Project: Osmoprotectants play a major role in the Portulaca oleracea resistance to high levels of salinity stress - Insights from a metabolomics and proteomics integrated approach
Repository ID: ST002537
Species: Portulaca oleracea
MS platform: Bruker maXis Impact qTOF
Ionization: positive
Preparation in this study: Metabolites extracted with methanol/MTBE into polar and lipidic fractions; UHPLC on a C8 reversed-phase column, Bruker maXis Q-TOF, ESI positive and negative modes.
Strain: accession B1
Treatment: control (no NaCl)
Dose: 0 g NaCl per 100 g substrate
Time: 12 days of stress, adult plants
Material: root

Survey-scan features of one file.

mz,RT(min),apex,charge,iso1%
536.4,14.58,1.1e3,-,-
809.6,14.58,8.2e2,-,-
899.7,14.59,2.6e3,-,-
720.2,14.59,1.1e3,-,-
758.9,14.59,1.0e3,-,-
654.3,14.59,8.1e2,-,-
327.2,14.60,1.5e3,-,-
491.8,14.60,1.1e3,-,-
900.7,14.61,1.7e3,-,-
406.3,14.64,9.4e2,-,-
361.0,14.64,8.5e2,-,-
797.6,14.65,9.4e2,-,-
797.2,14.65,8.3e2,-,-
505.9,14.66,9.9e2,-,-
339.3,14.67,1.2e3,-,-
294.9,14.68,2.2e3,-,-
301.1,14.68,1.0e3,-,-
719.9,14.68,8.9e2,-,-
430.9,14.68,8.7e2,-,-
693.5,14.68,8.4e2,-,-
293.2,14.69,1.2e3,-,-
297.2,14.69,8.8e2,-,-
461.4,14.69,1.2e3,-,-
818.7,14.69,8.8e2,-,-
780.6,14.70,9.1e2,-,-
307.2,14.71,2.3e3,-,-
285.0,14.71,1.7e3,-,-
327.2,14.71,1.4e3,-,-
362.9,14.71,1.4e3,-,-
778.6,14.71,8.4e2,-,-
856.7,14.72,1.2e3,-,-
301.1,14.72,9.7e2,-,-
867.6,14.72,8.6e2,-,-
877.7,14.73,1.2e3,1,56
780.6,14.73,1.2e3,-,-
307.2,14.74,1.8e3,-,-
681.2,14.74,8.2e2,-,-
397.4,14.75,2.4e3,-,-
436.3,14.75,1.4e3,-,-
468.4,14.77,1.4e3,-,-
294.9,14.78,2.3e3,-,-
868.1,14.78,8.4e2,-,-
486.3,14.78,8.2e2,-,-
293.2,14.79,1.7e3,-,-
700.6,14.79,1.7e3,1,46
324.2,14.79,1.1e3,-,-
1012.7,14.79,9.5e2,-,-
722.5,14.79,8.6e2,-,-
739.5,14.80,9.2e2,-,-
458.3,14.80,8.4e2,-,-
301.1,14.81,1.2e3,-,-
430.9,14.81,9.2e2,-,-
954.7,14.81,8.5e2,-,-
362.9,14.82,1.1e3,-,-
897.1,14.82,1.0e3,-,-
836.6,14.83,1.1e3,-,-
369.3,14.84,9.0e2,-,-
378.9,14.84,8.7e2,-,-
1042.2,14.84,9.4e2,-,-
433.3,14.84,9.1e2,-,-
983.7,14.84,8.3e2,-,-
368.4,14.85,8.8e2,-,-
424.9,14.87,8.8e2,-,-
535.5,14.88,1.1e3,-,-
300.9,14.88,1.0e3,-,-
700.6,14.89,2.1e3,1,32
327.2,14.89,1.3e3,-,-
777.9,14.89,9.0e2,-,-
758.5,14.91,8.6e2,-,-
768.7,14.91,8.2e2,-,-
809.6,14.92,1.1e3,-,-
1012.7,14.92,9.5e2,-,-
522.6,14.92,8.5e2,-,-
294.9,14.93,2.1e3,-,-
681.5,14.93,9.7e2,-,-
816.9,14.93,9.3e2,-,-
838.6,14.94,1.1e3,-,-
362.9,14.94,1.2e3,-,-
623.1,14.94,9.3e2,-,-
327.2,14.95,1.3e3,-,-
297.2,14.96,9.0e2,-,-
489.8,14.96,8.1e2,-,-
308.2,14.98,1.1e3,-,-
344.2,14.98,1.1e3,-,-
696.7,14.98,9.7e2,-,-
664.5,14.99,1.0e3,-,-
701.6,14.99,8.5e2,-,-
398.4,15.00,1.7e3,-,-
327.2,15.00,1.2e3,-,-
780.7,15.00,9.6e2,-,-
290.2,15.00,9.4e2,-,-
654.3,15.00,8.8e2,-,-
720.2,15.01,8.3e2,-,-
875.0,15.02,1.3e3,-,-
839.1,15.02,9.2e2,-,-
430.9,15.03,9.4e2,-,-
751.5,15.03,9.3e2,-,-
778.2,15.03,9.0e2,-,-
433.3,15.03,9.0e2,-,-
315.2,15.03,8.4e2,-,-
781.1,15.04,9.6e2,-,-
695.7,15.05,2.4e3,-,-
471.8,15.05,1.1e3,-,-
926.2,15.05,9.3e2,-,-
453.8,15.05,9.3e2,-,-
623.0,15.08,9.1e2,-,-
866.7,15.08,1.6e3,1,53
344.2,15.08,8.5e2,-,-
301.1,15.09,1.1e3,-,-
806.7,15.09,9.2e2,-,-
327.2,15.10,1.4e3,-,-
409.4,15.10,1.1e3,-,-
752.0,15.10,9.2e2,-,-
865.7,15.11,1.9e3,-,-
849.7,15.11,1.2e3,-,-
810.1,15.11,8.2e2,-,-
850.7,15.12,1.2e3,-,-
846.7,15.12,1.0e3,-,-
482.4,15.12,9.0e2,-,-
297.2,15.13,9.3e2,-,-
461.4,15.13,9.3e2,-,-
1129.3,15.13,8.6e2,-,-
923.0,15.16,1.0e3,-,-
360.3,15.16,8.8e2,-,-
700.7,15.18,1.5e3,-,-
681.5,15.18,9.6e2,-,-
470.3,15.18,9.0e2,-,-
362.9,15.18,1.1e3,-,-
438.4,15.18,8.4e2,-,-
409.4,15.19,2.2e3,-,-
327.2,15.19,1.5e3,-,-
719.8,15.19,1.1e3,-,-
368.4,15.19,9.6e2,-,-
307.2,15.20,2.3e3,-,-
896.7,15.21,9.2e2,-,-
308.2,15.21,8.4e2,-,-
704.6,15.22,1.9e3,1,49
926.2,15.22,8.3e2,-,-
473.8,15.23,8.9e2,-,-
410.4,15.23,1.9e3,-,-
285.0,15.23,1.5e3,-,-
356.9,15.25,1.1e3,-,-
867.6,15.25,8.7e2,-,-
299.2,15.26,9.1e2,-,-
409.4,15.27,2.5e3,-,-
681.5,15.27,1.2e3,-,-
301.1,15.27,1.1e3,-,-
297.2,15.27,8.5e2,-,-
549.4,15.28,1.1e3,-,-
875.3,15.28,8.4e2,-,-
687.6,15.28,2.3e3,1,54
810.1,15.28,1.4e3,-,-
295.2,15.28,1.1e3,-,-
897.1,15.29,8.7e2,-,-
797.6,15.30,1.2e3,-,-
642.8,15.30,1.0e3,-,-
758.5,15.30,1.0e3,-,-
489.8,15.30,1.0e3,-,-
809.6,15.31,1.2e3,-,-
433.3,15.31,8.6e2,-,-
307.2,15.32,2.3e3,-,-
877.7,15.33,1.6e3,-,-
873.8,15.33,1.6e3,-,-
894.7,15.33,1.8e3,-,-
327.2,15.34,1.7e3,-,-
700.7,15.34,1.3e3,-,-
301.1,15.34,9.0e2,-,-
368.4,15.34,8.2e2,-,-
378.9,15.35,8.8e2,-,-
482.4,15.35,8.5e2,-,-
839.1,15.36,1.1e3,-,-
662.1,15.36,9.8e2,-,-
898.8,15.38,2.2e3,1,30
441.3,15.38,1.1e3,-,-
362.9,15.38,1.1e3,-,-
768.7,15.38,1.1e3,-,-
836.3,15.39,1.0e3,-,-
729.6,15.39,9.8e2,-,-
902.7,15.41,1.6e3,1,38
339.3,15.41,1.3e3,-,-
816.9,15.41,9.0e2,-,-
550.6,15.43,1.1e3,-,-
301.1,15.43,1.0e3,-,-
327.2,15.43,1.2e3,-,-
855.6,15.43,9.5e2,-,-
795.7,15.43,8.9e2,-,-
526.4,15.43,8.3e2,-,-
694.6,15.44,2.1e3,-,-
409.4,15.44,1.4e3,-,-
768.7,15.44,9.0e2,-,-
720.2,15.45,1.0e3,-,-
535.5,15.45,8.5e2,-,-
353.3,15.45,8.4e2,-,-
901.7,15.46,2.5e3,-,-
758.9,15.47,1.0e3,-,-
345.1,15.48,1.6e3,-,-
327.2,15.48,1.1e3,-,-
817.3,15.48,8.4e2,-,-
780.6,15.48,9.6e2,-,-
424.9,15.49,9.9e2,-,-
664.5,15.49,9.8e2,-,-
486.3,15.49,9.0e2,-,-
397.4,15.50,2.5e3,-,-
794.7,15.50,1.9e3,-,-
362.9,15.50,1.0e3,-,-
781.1,15.50,9.7e2,-,-
832.7,15.51,1.6e3,-,-
513.8,15.51,1.2e3,-,-
409.4,15.51,1.1e3,-,-
361.0,15.51,8.7e2,-,-
682.6,15.52,2.5e3,1,60
470.3,15.52,1.0e3,-,-
471.8,15.53,2.4e3,-,-
453.8,15.53,2.0e3,-,-
531.9,15.53,1.7e3,-,-
489.8,15.53,1.7e3,-,-
379.0,15.53,1.5e3,-,-
923.0,15.53,1.4e3,-,-
523.8,15.53,8.6e2,-,-
369.3,15.54,1.1e3,-,-
297.2,15.55,1.1e3,-,-
955.2,15.55,9.6e2,-,-
897.8,15.56,2.2e3,-,-
367.1,15.56,1.2e3,-,-
778.2,15.56,9.8e2,-,-
809.6,15.56,9.4e2,-,-
815.7,15.56,9.1e2,-,-
327.2,15.57,1.1e3,-,-
623.0,15.57,1.0e3,-,-
433.3,15.57,9.8e2,-,-
438.4,15.58,1.2e3,-,-
816.6,15.58,8.4e2,-,-
694.6,15.58,1.7e3,-,-
879.7,15.58,8.6e2,-,-
752.0,15.58,8.4e2,-,-
406.3,15.59,8.4e2,-,-
295.1,15.60,1.8e3,-,-
858.8,15.61,1.4e3,1,78
777.8,15.61,1.1e3,-,-
363.3,15.61,8.2e2,-,-
758.5,15.62,8.4e2,-,-
758.9,15.63,9.9e2,-,-
954.7,15.63,8.1e2,-,-
362.9,15.63,1.3e3,-,-
301.1,15.63,1.0e3,-,-
308.2,15.63,8.8e2,-,-
355.0,15.63,8.4e2,-,-
782.7,15.64,1.4e3,-,-
344.2,15.65,8.6e2,-,-
776.7,15.66,1.9e3,1,39
810.1,15.66,1.1e3,-,-
663.5,15.67,1.4e3,-,-
397.4,15.68,1.3e3,-,-
300.9,15.68,1.0e3,-,-
339.3,15.68,1.0e3,-,-
926.2,15.68,9.8e2,-,-
897.1,15.68,8.5e2,-,-
825.7,15.69,1.1e3,-,-
901.7,15.69,8.7e2,-,-
327.1,15.70,1.2e3,-,-
482.4,15.70,1.0e3,-,-
549.6,15.70,8.8e2,-,-
839.1,15.71,9.4e2,-,-
294.9,15.72,2.4e3,-,-
285.0,15.72,1.5e3,-,-
841.7,15.72,1.3e3,-,-
923.0,15.72,9.7e2,-,-
505.9,15.72,9.4e2,-,-
868.1,15.72,9.4e2,-,-
700.6,15.72,8.4e2,-,-
897.7,15.73,1.4e3,-,-
820.7,15.73,2.2e3,-,-
362.9,15.73,1.2e3,-,-
397.4,15.73,1.0e3,-,-
810.1,15.73,8.3e2,-,-
808.7,15.74,9.8e2,-,-
838.6,15.75,1.1e3,-,-
523.9,15.75,8.7e2,-,-
821.7,15.76,1.5e3,1,53
897.8,15.76,1.4e3,-,-
923.0,15.76,1.1e3,-,-
1522.0,15.76,1.1e3,-,-
355.0,15.76,1.1e3,-,-
397.3,15.76,8.7e2,-,-
700.8,15.78,1.1e3,-,-
550.6,15.78,8.5e2,-,-
362.9,15.78,1.2e3,-,-
1012.7,15.80,8.6e2,1,88
699.6,15.81,9.0e2,-,-
836.3,15.81,8.3e2,-,-
327.2,15.82,1.3e3,-,-
739.2,15.82,8.3e2,-,-
293.2,15.83,1.2e3,-,-
397.4,15.83,9.6e2,-,-
839.1,15.84,1.1e3,-,-
778.2,15.85,9.5e2,-,-
294.9,15.86,2.0e3,-,-
739.5,15.86,1.1e3,-,-
868.1,15.86,8.2e2,-,-
367.1,15.87,1.1e3,-,-
884.8,15.88,1.0e3,-,-
868.7,15.88,1.3e3,-,-
739.9,15.88,1.1e3,-,-
925.7,15.88,8.3e2,-,-
664.5,15.89,1.1e3,-,-
816.8,15.89,1.0e3,-,-
820.7,15.90,1.9e3,-,-
308.2,15.90,9.4e2,-,-
294.9,15.91,2.0e3,-,-
361.0,15.91,8.6e2,-,-
932.9,15.91,8.3e2,-,-
301.0,15.92,9.9e2,-,-
409.4,15.92,9.1e2,-,-
867.7,15.93,2.2e3,-,-
531.9,15.93,1.6e3,-,-
700.8,15.93,9.7e2,-,-
523.8,15.93,9.6e2,-,-
751.5,15.94,1.0e3,-,-
471.8,15.95,2.2e3,-,-
453.8,15.95,1.4e3,-,-
513.8,15.95,1.3e3,-,-
489.8,15.95,1.1e3,-,-
783.7,15.95,8.3e2,-,-
868.7,15.96,2.0e3,-,-
535.5,15.96,9.0e2,-,-
851.7,15.98,2.5e3,-,-
874.8,15.98,1.6e3,-,-
327.2,15.98,1.5e3,-,-
984.2,15.98,9.7e2,-,-
926.2,15.98,9.6e2,-,-
768.7,15.99,1.6e3,-,-
681.5,15.99,1.0e3,-,-
523.8,15.99,8.9e2,-,-
896.8,16.00,1.2e3,-,-
409.4,16.01,8.7e2,-,-
505.9,16.02,1.1e3,-,-
362.9,16.02,9.1e2,-,-
894.3,16.02,8.2e2,-,-
875.8,16.03,1.1e3,-,-
810.1,16.03,1.0e3,-,-
378.9,16.03,8.8e2,-,-
925.7,16.03,9.3e2,-,-
739.5,16.03,8.6e2,-,-
372.3,16.04,1.5e3,-,-
549.4,16.04,1.1e3,-,-
327.2,16.04,8.8e2,-,-
470.3,16.05,8.3e2,-,-
808.7,16.06,1.9e3,-,-
789.6,16.07,1.2e3,-,-
771.6,16.08,1.9e3,-,-
362.9,16.08,1.0e3,-,-
397.4,16.08,9.2e2,-,-
339.3,16.09,1.2e3,-,-
513.8,16.09,9.3e2,-,-
299.3,16.09,9.0e2,-,-
849.8,16.09,8.2e2,-,-
772.6,16.10,1.1e3,-,-
809.6,16.10,1.0e3,-,-
955.2,16.10,8.5e2,-,-
680.5,16.10,8.1e2,-,-
881.7,16.11,1.8e3,-,-
852.7,16.11,1.7e3,-,-
285.0,16.11,1.5e3,-,-
835.9,16.11,1.0e3,-,-
719.9,16.11,9.8e2,-,-
848.8,16.12,1.9e3,-,-
327.2,16.12,1.2e3,-,-
327.0,16.12,1.1e3,-,-
758.5,16.12,8.6e2,-,-
701.2,16.12,8.3e2,-,-
522.6,16.12,8.2e2,-,-
879.7,16.13,1.7e3,-,-
869.7,16.13,1.3e3,-,-
441.3,16.13,8.6e2,-,-
923.0,16.13,1.1e3,-,-
681.2,16.13,8.9e2,-,-
308.2,16.13,8.8e2,-,-
409.4,16.14,1.2e3,-,-
896.7,16.15,1.4e3,1,60
339.3,16.15,1.2e3,-,-
362.9,16.15,1.1e3,-,-
758.9,16.15,9.9e2,-,-
809.7,16.17,1.3e3,-,-
882.7,16.17,1.2e3,-,-
682.6,16.17,1.2e3,-,-
327.2,16.18,9.5e2,-,-
781.1,16.18,1.0e3,-,-
809.7,16.18,1.0e3,-,-
491.8,16.18,8.4e2,-,-
797.7,16.19,1.1e3,-,-
307.2,16.21,2.2e3,-,-
829.7,16.21,1.1e3,-,-
522.6,16.21,9.9e2,-,-
433.3,16.21,8.4e2,-,-
327.1,16.22,1.2e3,-,-
839.7,16.22,1.2e3,-,-
751.5,16.22,9.4e2,-,-
482.4,16.22,8.9e2,-,-
368.4,16.22,8.1e2,-,-
835.8,16.23,1.7e3,1,47
